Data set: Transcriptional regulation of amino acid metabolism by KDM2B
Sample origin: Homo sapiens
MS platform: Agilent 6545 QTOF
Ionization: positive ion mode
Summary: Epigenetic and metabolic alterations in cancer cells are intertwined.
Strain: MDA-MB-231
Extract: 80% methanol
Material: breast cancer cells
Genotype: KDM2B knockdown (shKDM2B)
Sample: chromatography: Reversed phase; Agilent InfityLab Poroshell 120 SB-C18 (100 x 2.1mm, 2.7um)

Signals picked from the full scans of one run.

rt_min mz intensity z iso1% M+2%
11.22 766.699 1.6e5 - - -
11.24 220.154 1.0e6 1 11 -
11.24 231.159 8.7e5 - - -
11.24 260.185 5.3e5 - - -
11.24 203.128 4.3e5 - - -
11.24 217.143 3.7e5 - - -
11.24 127.039 2.3e5 - - -
11.24 766.852 2.2e5 - - -
11.24 299.232 1.8e5 - - -
11.24 225.109 1.6e5 - - -
11.25 830.589 2.2e5 - - -
11.25 830.757 1.6e5 - - -
11.26 276.216 1.7e5 - - -
11.27 295.096 1.8e5 - - -
11.28 105.072 3.6e5 - - -
11.28 699.883 2.6e5 2 72 -
11.28 665.420 1.5e5 - - -
11.30 157.122 2.4e5 - - -
11.30 766.544 1.5e5 - - -
11.31 798.628 2.2e5 - - -
11.31 798.829 2.2e5 - - -
11.31 799.029 2.0e5 - - -
11.31 998.282 1.7e5 2 65 -
11.31 799.230 1.6e5 - - -
11.31 998.035 1.5e5 2 124 -
11.32 365.253 1.8e5 - - -
11.33 816.635 2.9e5 - - -
11.33 909.939 2.4e5 - - -
11.33 337.222 1.5e5 - - -
11.34 1020.043 7.5e5 - - -
11.34 816.236 5.9e5 - - -
11.34 1019.792 5.8e5 2 116 -
11.34 276.180 5.1e5 1 9 -
11.34 816.435 5.0e5 - - -
11.34 816.037 5.0e5 1 20 -
11.34 183.149 4.6e5 1 12 -
11.34 1020.545 3.7e5 - - -
11.34 1019.542 2.8e5 - - -
11.34 255.158 2.2e5 - - -
11.34 815.833 2.0e5 1 83 -
11.34 241.143 1.6e5 - - -
11.35 819.448 1.7e5 - - -
11.37 819.247 3.3e5 - - -
11.38 351.212 3.4e5 2 41 -
11.38 362.750 2.9e5 2 33 -
11.38 744.951 2.3e5 - - -
11.38 909.716 1.5e5 3 164 -
11.39 819.147 4.9e5 - - -
11.39 744.587 3.2e5 - - -
11.39 744.770 3.0e5 - - -
11.40 959.676 4.1e5 - - -
11.40 235.143 3.6e5 - - -
11.40 960.076 3.2e5 - - -
11.40 909.828 2.7e5 - - -
11.40 846.267 2.3e5 - - -
11.40 390.247 1.7e5 - - -
11.41 243.206 7.5e5 1 18 -
11.41 959.877 4.6e5 - - -
11.41 959.476 3.4e5 1 37 -
11.41 960.279 2.6e5 - - -
11.41 682.790 1.7e5 - - -
11.41 714.642 1.7e5 - - -
11.41 779.700 1.7e5 - - -
11.43 845.965 6.0e5 - - -
11.43 207.137 2.1e5 - - -
11.44 87.081 1.2e6 - - -
11.44 183.135 9.6e5 1 9 -
11.44 206.211 6.8e5 - - -
11.44 769.241 6.7e5 - - -
11.44 169.122 3.3e5 - - -
11.44 846.365 2.9e5 - - -
11.44 651.128 1.8e5 - - -
11.44 744.861 1.6e5 - - -
11.45 105.091 1.4e6 1 7 -
11.45 705.139 5.2e5 - - -
11.45 119.107 4.5e5 - - -
11.45 645.371 3.0e5 2 74 -
11.45 268.202 2.2e5 - - -
11.45 939.847 2.2e5 - - -
11.46 769.331 5.8e5 - - -
11.46 163.112 3.8e5 1 13 -
11.46 569.982 2.4e5 3 76 -
11.46 769.515 2.2e5 - - -
11.46 939.628 2.0e5 3 127 -
11.46 237.148 2.0e5 - - -
11.46 940.182 1.8e5 - - -
11.47 259.147 2.7e5 - - -
11.47 910.269 2.2e5 - - -
11.47 231.116 1.9e5 - - -
11.47 225.111 1.7e5 - - -
11.47 910.519 1.7e5 - - -
11.47 1057.327 1.7e5 - - -
11.48 939.738 2.9e5 3 101 -
11.48 728.416 1.9e5 - - -
11.48 714.809 1.7e5 - - -
11.50 705.473 2.3e5 - - -
11.51 846.266 3.1e5 - - -
11.51 157.133 2.2e5 - - -
11.52 400.208 3.1e5 - - -
11.52 428.239 3.1e5 1 21 -
